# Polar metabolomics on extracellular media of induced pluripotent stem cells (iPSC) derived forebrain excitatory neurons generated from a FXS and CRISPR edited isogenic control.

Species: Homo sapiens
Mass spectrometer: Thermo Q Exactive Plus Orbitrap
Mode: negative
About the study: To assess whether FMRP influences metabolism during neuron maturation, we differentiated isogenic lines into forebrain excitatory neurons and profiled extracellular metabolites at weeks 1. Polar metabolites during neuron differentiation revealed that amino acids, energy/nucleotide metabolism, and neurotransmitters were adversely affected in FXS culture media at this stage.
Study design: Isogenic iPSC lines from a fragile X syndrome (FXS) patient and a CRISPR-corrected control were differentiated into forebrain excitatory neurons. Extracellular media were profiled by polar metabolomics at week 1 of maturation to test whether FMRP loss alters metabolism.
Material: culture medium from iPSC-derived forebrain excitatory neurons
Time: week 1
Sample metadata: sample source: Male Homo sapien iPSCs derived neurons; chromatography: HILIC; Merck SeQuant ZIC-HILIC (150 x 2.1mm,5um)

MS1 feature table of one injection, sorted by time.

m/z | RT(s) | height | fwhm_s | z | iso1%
149.035 | 505 | 3.8e4 | 6 | - | -
190.062 | 505 | 3.6e4 | 7 | - | -
249.089 | 505 | 3.4e4 | 13 | - | -
119.043 | 505 | 3.4e4 | 9 | - | -
180.033 | 505 | 2.9e4 | 7 | - | -
229.084 | 506 | 4.7e4 | 10 | - | -
113.034 | 507 | 2.2e5 | 19 | - | -
529.159 | 507 | 7.5e4 | 14 | - | -
191.093 | 507 | 6.1e4 | 33 | - | -
509.161 | 507 | 5.0e4 | 12 | 1 | 15
218.104 | 507 | 4.0e4 | 9 | - | -
269.116 | 507 | 3.9e4 | 17 | - | -
117.045 | 507 | 3.5e4 | 14 | - | -
112.050 | 507 | 3.5e4 | 30 | - | -
215.057 | 507 | 3.1e4 | 6 | - | -
297.244 | 507 | 3.0e4 | 72 | - | -
535.152 | 507 | 1.2e5 | 11 | 1 | 28
229.988 | 508 | 8.6e4 | 52 | - | -
608.206 | 508 | 7.9e4 | 10 | 1 | 23
76.003 | 508 | 5.7e4 | 13 | - | -
367.047 | 508 | 5.2e4 | 46 | - | -
115.050 | 508 | 3.6e4 | 27 | - | -
77.968 | 508 | 3.5e4 | 16 | - | -
160.070 | 508 | 3.4e4 | 6 | - | -
153.030 | 508 | 3.1e4 | 6 | - | -
240.871 | 508 | 3.0e4 | 14 | - | -
498.184 | 509 | 7.4e4 | 13 | 1 | 16
470.152 | 509 | 3.1e4 | 13 | - | -
81.044 | 510 | 2.5e5 | 99 | - | -
363.091 | 510 | 1.3e5 | 12 | - | -
308.098 | 510 | 1.2e5 | 19 | 1 | 12
74.992 | 510 | 1.1e5 | 23 | - | -
153.028 | 510 | 4.2e4 | 19 | - | -
387.115 | 510 | 3.1e4 | 13 | - | -
377.086 | 510 | 2.3e5 | 14 | 1 | 16
460.168 | 511 | 1.3e5 | 12 | 1 | 18
137.046 | 511 | 5.9e4 | 20 | - | -
168.077 | 511 | 5.1e4 | 30 | - | -
180.077 | 511 | 4.9e4 | 41 | - | -
156.942 | 511 | 4.1e4 | 12 | - | -
132.867 | 511 | 3.6e4 | 6 | - | -
189.041 | 511 | 3.5e4 | 14 | - | -
579.242 | 511 | 3.5e4 | 14 | 1 | 24
164.065 | 511 | 3.1e4 | 7 | - | -
518.161 | 512 | 3.5e4 | 13 | 1 | 19
212.067 | 513 | 6.5e4 | 14 | - | -
94.037 | 513 | 4.2e4 | 194 | - | -
163.039 | 513 | 3.5e4 | 17 | - | -
167.107 | 513 | 3.2e4 | 33 | - | -
147.030 | 514 | 5.2e4 | 9 | - | -
139.006 | 514 | 4.0e4 | 10 | - | -
295.102 | 514 | 3.9e4 | 14 | - | -
265.083 | 514 | 3.8e4 | 14 | - | -
187.097 | 514 | 3.6e4 | 20 | - | -
95.060 | 514 | 3.3e4 | 16 | - | -
192.077 | 514 | 3.0e4 | 10 | - | -
162.959 | 516 | 4.1e4 | 17 | - | -
154.054 | 517 | 7.3e4 | 12 | - | -
272.087 | 517 | 6.1e4 | 20 | - | -
144.066 | 519 | 8.1e4 | 95 | - | -
258.071 | 519 | 6.4e4 | 12 | 1 | 7
262.985 | 519 | 3.6e4 | 32 | - | -
140.071 | 519 | 3.4e4 | 28 | - | -
181.071 | 519 | 3.0e4 | 17 | - | -
284.099 | 519 | 9.9e4 | 13 | - | -
154.067 | 520 | 5.8e4 | 6 | - | -
332.118 | 520 | 3.0e4 | 33 | - | -
159.992 | 521 | 9.4e4 | 22 | - | -
77.968 | 521 | 3.8e4 | 6 | - | -
315.025 | 523 | 7.8e4 | 19 | - | -
185.154 | 523 | 4.0e4 | 64 | - | -
380.054 | 523 | 3.3e4 | 12 | - | -
317.020 | 523 | 3.6e4 | 18 | - | -
131.045 | 524 | 6.6e4 | 6 | - | -
275.024 | 524 | 3.8e4 | 13 | - | -
316.022 | 524 | 3.5e4 | 16 | - | -
442.050 | 524 | 3.0e4 | 13 | - | -
253.042 | 525 | 8.5e4 | 12 | - | -
358.085 | 525 | 3.5e4 | 10 | - | -
358.072 | 525 | 3.4e4 | 13 | 1 | 18
72.008 | 526 | 2.4e5 | 16 | - | -
278.001 | 526 | 1.7e5 | 19 | - | -
144.027 | 526 | 1.4e5 | 19 | - | -
217.063 | 526 | 1.1e5 | 10 | - | -
154.055 | 526 | 8.5e4 | 20 | - | -
94.003 | 526 | 8.3e4 | 32 | - | -
199.062 | 526 | 6.5e4 | 70 | - | -
269.007 | 526 | 4.8e4 | 17 | - | -
117.045 | 526 | 4.7e4 | 14 | - | -
149.035 | 526 | 4.5e4 | 9 | - | -
143.034 | 526 | 4.4e4 | 10 | - | -
315.123 | 526 | 4.3e4 | 14 | - | -
336.090 | 526 | 4.0e4 | 10 | 1 | 27
187.073 | 526 | 3.9e4 | 7 | - | -
79.029 | 526 | 3.7e4 | 7 | - | -
118.004 | 526 | 3.3e4 | 23 | - | -
150.058 | 526 | 3.2e4 | 6 | - | -
150.055 | 526 | 3.1e4 | 6 | - | -
77.027 | 526 | 2.9e4 | 10 | - | -
247.025 | 526 | 6.7e4 | 15 | - | -
